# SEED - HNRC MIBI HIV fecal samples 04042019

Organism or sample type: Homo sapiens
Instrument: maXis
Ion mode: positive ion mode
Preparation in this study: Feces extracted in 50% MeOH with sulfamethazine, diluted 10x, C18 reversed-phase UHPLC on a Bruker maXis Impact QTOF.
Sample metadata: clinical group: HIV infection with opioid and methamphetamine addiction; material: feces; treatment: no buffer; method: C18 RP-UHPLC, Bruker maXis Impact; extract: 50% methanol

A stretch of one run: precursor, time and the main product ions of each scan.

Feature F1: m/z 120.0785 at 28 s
strong (>30%): 77.0371 91.0521 103.0519
medium (5-30%): 102.0442 104.0545 105.0425 118.0635 120.0778
weak (<5%): 65.0369 78.0428 92.0547 93.0672 95.0461

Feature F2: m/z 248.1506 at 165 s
strong (>30%): 155.1160 225.0884
medium (5-30%): 91.0511 107.0470 112.1095 113.0688 119.0480 120.0545 131.0460 178.0764 179.0837 182.0688 205.0177 207.0778 210.0666 211.0689 223.0273 226.0917
weak (<5%): 84.0784 103.0500 105.0666 123.0400 156.1175 181.0618 187.0021 197.0941 223.0753 229.2009

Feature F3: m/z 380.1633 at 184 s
strong (>30%): 177.0454 203.0621
medium (5-30%): 120.0422 150.0353 170.0822 178.0486 187.1419 204.0480 205.0491
weak (<5%): 86.0937 121.0428 129.0985 143.1161 171.0698 171.0869 176.0496 178.0347 188.0684 221.0701 279.0780 306.0870 324.0995 380.1667

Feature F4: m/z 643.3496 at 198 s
strong (>30%): 643.3510
medium (5-30%): 187.1045
weak (<5%): 101.0678 110.0658 120.0783 123.0409 129.1000 187.1405 197.1283 201.1218 215.1313 225.1239 325.1812 343.1993 456.2796 641.2316

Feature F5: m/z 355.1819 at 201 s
strong (>30%): 86.0935 98.0951 148.1155 205.0955 230.1073 233.0642 313.1234 330.6635 331.1641 355.1829

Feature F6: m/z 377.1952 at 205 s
strong (>30%): 144.0789 210.1267 273.1584 377.1959
medium (5-30%): 84.0769 120.0792 123.0411 130.0851 132.0801 133.0610 143.0715 159.0916 163.0266 170.0574 173.0912 191.0689 211.0763 211.1324 228.1381 236.1075 238.1237 299.1378 301.1215 313.1157 374.6849 375.1860

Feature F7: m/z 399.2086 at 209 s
strong (>30%): 399.2085
medium (5-30%): 120.0785 317.1612 349.1829 355.0833 361.1873 374.6887 375.1992 381.1457 393.2072 396.2030 396.7009 397.2032
weak (<5%): 89.0562 129.0984 145.0132 166.0894 174.0592 257.1357 266.1084 305.1618 307.1053 308.1297 338.1263 361.1038 380.1436 386.1216 397.6989

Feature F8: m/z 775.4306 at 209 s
strong (>30%): 775.4313
weak (<5%): 84.0777

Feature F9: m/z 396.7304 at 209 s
strong (>30%): 89.0552 120.0793 133.1043 161.0607 174.0719 197.0224 205.0439 264.1219 287.1405 349.1828 362.1535 374.1849 393.2048

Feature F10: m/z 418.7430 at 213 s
strong (>30%): 82.0623 89.0577 101.0567 136.0748 166.0865 180.0982 189.0483 261.1258 305.1575 317.1559 322.1568 349.1848 361.1788 393.2056 396.2008 399.1769 405.2097

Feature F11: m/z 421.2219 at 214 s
strong (>30%): 419.2531 421.2235
medium (5-30%): 139.0337 161.1308 164.0704 173.1281 176.1061 180.0982 193.0957 245.0429 249.1604 270.1825 294.1554 333.2151 334.2008
weak (<5%): 137.0572 159.1126 185.1291 295.1541 298.1862 393.2100 418.2147 418.7144

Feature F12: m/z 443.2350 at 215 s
strong (>30%): 443.2348
medium (5-30%): 349.1831 393.2075 437.2375 440.2249 440.7285
weak (<5%): 89.0583 133.0824 177.1098 180.1013 206.1149 217.1038 233.0682 251.0767 261.1287 273.1305 277.0939 305.1577 317.1590 331.1725 350.1844 361.1821 405.2118 406.2059 418.2110 418.7155 419.2186 441.2293

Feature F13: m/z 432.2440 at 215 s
strong (>30%): 89.0579 133.0837 177.1110 305.1541 349.1826 361.1829 393.2095 405.2101
medium (5-30%): 87.0398 90.0587 145.0830 173.0780 180.0895 188.0648 217.1023 245.0377 261.1285 262.1320 273.1261 306.1562 317.1521 331.1739 350.1816 375.1956 394.2097 395.2146 406.2151

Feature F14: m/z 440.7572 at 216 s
strong (>30%): 89.0578 206.1165 278.1745 305.1543 349.1802 393.2090 405.2049 418.2107 437.2336
medium (5-30%): 124.0739 133.0829 136.0797 145.0154 176.0733 180.1013 189.0457 233.0672 245.0443 263.0757 295.2007 306.1607 307.1330 317.1527 321.1133 331.1747 361.1786 418.7108 438.2621

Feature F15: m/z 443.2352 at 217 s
strong (>30%): 443.2339
medium (5-30%): 86.0950 129.1005 133.0866 180.0447 180.0974 198.0533 206.1163 209.0970 233.0754 251.0808 251.1380 295.1995 437.2401 440.1827 440.2246 440.7274 441.2328

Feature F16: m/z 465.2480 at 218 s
strong (>30%): 465.2474
medium (5-30%): 462.2393 462.7423
weak (<5%): 89.0575 133.0837 144.0732 145.0139 156.0748 177.1093 207.0545 233.0683 305.1560 317.1545 349.1822 361.1803 393.2053 394.2177 405.2065 418.2107 437.2375 438.2340 439.1745 440.2277 440.7245 449.2379 450.2393 463.2431 463.7449

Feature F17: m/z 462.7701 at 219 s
strong (>30%): 89.0568 133.0840 233.0663 261.1284 317.1571 349.1813 393.2043 405.2058 437.2351 440.2287 449.2425
medium (5-30%): 156.0747 173.0746 180.0986 277.0914 289.0893 307.1089 361.1861 391.1986 409.1728 421.1694 440.7321 460.1834

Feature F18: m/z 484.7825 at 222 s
strong (>30%): 87.0411 110.0710 120.0776 129.1004 133.0832 144.0789 156.0730 177.1095 180.1042 233.0692 349.1834 393.2126 405.2111 437.2318 438.2313 449.2346 462.2363 481.2612 482.2786
medium (5-30%): 239.1736 287.1395 295.0665 303.1436 367.1625 368.1685 383.1562 387.1898 438.2941

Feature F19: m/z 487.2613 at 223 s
strong (>30%): 360.1275 367.1669 368.1694 487.2618
medium (5-30%): 110.0695 120.0764 156.0749 159.1116 166.0835 225.1228 315.1467 340.1542 342.1342 347.1389 348.1427 361.1323 369.1754 376.1210 393.2071 437.2343 438.2996 439.2989 443.1604 484.1710 484.2515 484.3001 485.2508 485.3044

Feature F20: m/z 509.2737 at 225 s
strong (>30%): 509.2732
medium (5-30%): 506.2658 506.7648
weak (<5%): 89.0579 120.0771 133.0844 159.0858 171.0749 181.1030 189.0447 217.1070 223.1064 233.0665 305.1541 317.0298 349.1818 361.1809 388.1981 393.2088 405.2082 437.2376 438.2289 449.2371 481.2572 482.2618 484.7516 493.2635 507.2662

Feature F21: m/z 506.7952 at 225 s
strong (>30%): 81.0315 84.0790 89.0576 120.0781 129.0562 133.0839 145.0825 166.0825 177.1120 180.1015 217.0920 251.0824 261.1253 281.0971 349.1828 358.1800 393.2107 405.2102 437.2347 449.2356 481.2510 484.2548 493.2652 505.1743

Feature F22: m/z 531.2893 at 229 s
strong (>30%): 531.2870
medium (5-30%): 89.0589 130.0840 133.0860 180.0966 303.1703 511.2753 528.2791 528.7746
weak (<5%): 110.0662 129.1021 142.9415 302.1544 340.1495

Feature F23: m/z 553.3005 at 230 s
strong (>30%): 553.2999
medium (5-30%): 229.1522 550.2899 550.7935
weak (<5%): 86.0940 111.0423 120.0815 133.0798 172.0895 176.0681 187.0602 199.1788 209.1181 225.1019 227.1741 229.0473 233.0453 305.1561 328.2226 349.1821 361.1813 393.2152 394.2081 417.1421 493.2591 525.2885 537.2913 551.2921

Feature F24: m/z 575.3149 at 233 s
strong (>30%): 575.3137
medium (5-30%): 86.0933 572.3024 573.3080
weak (<5%): 133.0848 143.1151 297.0784 366.1760 372.1979 481.2818 526.2999 556.2005 573.2664

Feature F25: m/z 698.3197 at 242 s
strong (>30%): 450.1680 698.3223
medium (5-30%): 301.1534 408.1606 451.1734 452.1713 573.2379 574.2429 575.2462
weak (<5%): 86.0947 120.0808 129.0515 136.0766 180.0918 274.0948 303.1717 368.1663 409.1659 410.1697 453.1669 501.2186 576.2477

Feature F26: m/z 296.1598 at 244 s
strong (>30%): 124.0736 125.0807 164.0691 211.1221 285.1566
medium (5-30%): 80.0462 81.0545 96.0791 106.0633 110.0563 136.0744 165.0725 180.1010 210.1105 212.1263 224.1257 225.1358 226.1407 238.1414 269.1262 270.1345 271.1511 283.1414 286.1596
weak (<5%): 96.0431

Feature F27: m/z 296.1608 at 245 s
strong (>30%): 124.0730 125.0807 164.0685 285.1584
medium (5-30%): 96.0765 110.0581 120.0743 126.0882 136.0737 211.1241 212.1301 224.1315 225.1357 239.1507 256.1247 269.1226 270.1349 271.1383 272.1508 282.1357 283.1453 286.1634

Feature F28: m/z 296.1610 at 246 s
strong (>30%): 124.0732 164.0685 211.1209 285.1581
medium (5-30%): 96.0783 106.0636 110.0580 125.0797 126.0880 136.0742 180.1023 210.1137 212.1266 213.1325 224.1305 225.1370 239.1522 270.1347 271.1408 283.1396 284.1508 286.1602
weak (<5%): 122.0577 137.0763 165.0719 263.1481 269.1271 282.1387

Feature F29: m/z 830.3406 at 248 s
strong (>30%): 180.0997 303.1688
medium (5-30%): 136.0736 181.1034 301.1511 304.1699 305.1787 403.0937 528.1810 529.1796
weak (<5%): 86.0951 120.0798 129.0981 182.1037 227.1719 404.0929 405.0775 653.1838 827.3209

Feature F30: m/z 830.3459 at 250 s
strong (>30%): 180.0998 303.1685
medium (5-30%): 124.0738 181.1027 304.1707 403.0947 528.1782
weak (<5%): 305.1740 391.0936 404.0977 405.1010 529.1780 530.1799

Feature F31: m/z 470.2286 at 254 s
strong (>30%): 345.1433
medium (5-30%): 342.1321 346.1469 360.1452 427.1330
weak (<5%): 180.1013 314.1376 315.1490 317.1490 327.1316 343.1357 344.1391 347.1414 428.1354

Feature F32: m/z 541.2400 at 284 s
strong (>30%): 481.2194 539.2253 541.2421
medium (5-30%): 162.1112 357.2803 404.1917 418.2148 419.2138 463.2047 464.2150 479.2072 480.2066 482.2194 523.2331 524.2300 525.2340 526.3506
weak (<5%): 421.2347 481.2912

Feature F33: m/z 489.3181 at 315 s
strong (>30%): 489.3194
medium (5-30%): 162.1119
weak (<5%): 151.0732 487.3100

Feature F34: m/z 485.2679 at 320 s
strong (>30%): 162.1106
medium (5-30%): 163.1125 324.1616 426.1919
weak (<5%): 85.0265 102.0887 325.1647 342.1676 427.1949 437.2640

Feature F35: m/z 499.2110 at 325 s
strong (>30%): 142.9361 258.1367 300.1488 496.1913 497.1957
medium (5-30%): 81.0675 119.0839 133.1001 144.9328 189.0781 201.0825 203.0998 230.1040 257.1335 259.1380 270.1381 271.1375 272.1537 273.1546 277.1190 282.1399 301.1527 308.1558 314.1638 418.2126 435.2473 460.1708 463.2822

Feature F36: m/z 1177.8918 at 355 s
strong (>30%): 357.2781 358.2814
medium (5-30%): 339.2674 375.2884 376.2918 785.5941 786.5977
weak (<5%): 359.2844 393.2988 767.5840 787.6014

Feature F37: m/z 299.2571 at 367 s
strong (>30%): 254.2830 284.2926
medium (5-30%): 81.0680 95.0832 109.0983 240.2670 255.2849 266.2798 285.2942
weak (<5%): 67.0521 79.0511 83.0853 97.0979 111.1152 123.1134 267.2853 282.2792

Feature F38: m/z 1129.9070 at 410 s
strong (>30%): 359.2933
medium (5-30%): 341.2828 360.2968
weak (<5%): 149.1304 163.1461 169.1203 177.1620 195.1363 209.1520 223.1674 245.2246 249.1835 263.1990 323.2722 342.2860 361.2999

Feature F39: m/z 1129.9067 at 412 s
strong (>30%): 359.2932
medium (5-30%): 341.2822 360.2978
weak (<5%): 149.1295 163.1466 177.1630 191.1780 195.1361 209.1521 217.1922 223.1665 237.1842 249.1832 263.1983 323.2760 342.2850 357.2793 361.3021

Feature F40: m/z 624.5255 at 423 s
strong (>30%): 323.2541 622.0280
medium (5-30%): 324.2573
weak (<5%): 325.2596 540.0060

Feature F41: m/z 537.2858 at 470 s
strong (>30%): 497.2850 509.2908 537.2841
medium (5-30%): 282.2798 366.3339 437.2668 438.2724 477.2670 498.2808 510.2939 522.2652 535.3565

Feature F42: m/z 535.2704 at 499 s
strong (>30%): 535.2709
medium (5-30%): 506.2292 507.2766
weak (<5%): 147.1142 223.0598 247.2374 265.2490 266.9968 268.0014 285.0085 355.0697 433.2025 434.2444 435.2524 436.2574 447.2125 448.2215 449.2220 461.2303 462.2379 463.2838 508.2785 533.2557 533.3759 533.4975

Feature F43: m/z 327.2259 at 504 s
strong (>30%): 327.2249
medium (5-30%): 95.0852 125.0960 149.1310 153.1258 182.1596 191.1800 284.2943 285.2819

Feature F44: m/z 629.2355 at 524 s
strong (>30%): 331.1017
medium (5-30%): 332.1038 343.1019 344.1035
weak (<5%): 309.1198 333.1101 585.4166 627.4594 629.2297

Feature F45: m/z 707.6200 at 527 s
strong (>30%): 313.2137 321.2397 341.1974 359.1989 423.3233 637.3675 705.5251
medium (5-30%): 117.0892 189.0124 272.2594 282.2708 314.2175 338.2008 342.1976 343.1843 361.1974 379.2110 382.2238 413.2643 427.3139 441.3341 445.3651 538.5200 638.3714 704.5067 705.4517

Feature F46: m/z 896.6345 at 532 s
strong (>30%): 554.5139 572.5239 573.5287
medium (5-30%): 264.2682 282.2787 283.2833 300.2908 536.5058 555.5192 556.5238 574.5297 754.5618
weak (<5%): 89.0588 265.2657 272.2573 301.2919 314.2735 318.2994 506.5081 537.5065

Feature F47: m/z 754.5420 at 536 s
strong (>30%): 754.5469
medium (5-30%): 752.5429
weak (<5%): 500.3138

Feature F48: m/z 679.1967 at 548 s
strong (>30%): 142.9364 357.2786 538.5198
medium (5-30%): 264.8440 294.2754 306.2769 312.2910 358.2779 511.2828 539.5220 677.4793
weak (<5%): 95.0831 149.1249 164.9186 177.1218 181.1185 191.1714 221.1561 283.2615 521.5027 540.5356 676.4902 677.4262

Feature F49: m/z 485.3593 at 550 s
strong (>30%): 485.3594

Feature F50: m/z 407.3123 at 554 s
strong (>30%): 407.3124
medium (5-30%): 319.2583
weak (<5%): 405.2672

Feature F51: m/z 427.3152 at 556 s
strong (>30%): 427.3169
weak (<5%): 165.0902 175.1089 411.3631
